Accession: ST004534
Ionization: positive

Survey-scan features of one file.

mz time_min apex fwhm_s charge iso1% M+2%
655.566 1.31 1.4e5 9 - - -
669.445 1.31 8.7e4 9 - - -
660.566 1.31 4.1e4 9 - - -
674.399 1.31 3.2e4 8 - - -
696.528 1.31 3.2e4 5 - - -
666.617 1.32 1.8e6 9 - - -
685.434 1.32 7.5e5 9 - - -
682.596 1.32 3.1e5 9 1 47 -
652.468 1.32 1.9e5 9 - - -
653.478 1.32 1.9e5 9 - - -
652.415 1.32 8.5e4 9 1 46 -
650.520 1.32 8.3e4 9 - - -
651.336 1.32 7.7e4 9 - - -
669.630 1.32 7.5e4 9 - - -
664.602 1.32 7.3e4 9 - - -
667.564 1.32 6.6e4 9 - - -
680.629 1.32 5.3e4 9 - - -
678.616 1.32 5.2e4 9 - - -
680.313 1.32 4.8e4 9 - - -
682.558 1.32 4.2e4 9 - - -
671.530 1.32 2.8e4 8 - - -
661.331 1.33 4.8e5 9 - - -
697.525 1.33 2.3e5 9 - - -
684.202 1.33 1.4e5 9 - - -
651.653 1.33 1.2e5 9 1 64 -
683.268 1.33 1.2e5 9 3 125 -
670.563 1.33 1.2e5 9 - - -
673.476 1.33 9.5e4 9 - - -
651.504 1.33 6.4e4 9 1 67 69
667.525 1.33 6.0e4 9 - - -
681.583 1.33 4.0e4 9 - - -
689.557 1.34 3.2e6 9 1 33 7
688.573 1.34 1.3e6 9 - - -
676.548 1.34 5.3e5 9 1 35 -
697.477 1.34 4.0e5 9 1 23 -
664.525 1.34 2.1e5 9 - - -
656.385 1.34 1.9e5 9 1 31 -
658.511 1.34 1.8e5 9 - - -
670.609 1.34 1.3e5 9 - - -
651.257 1.34 1.1e5 9 - - -
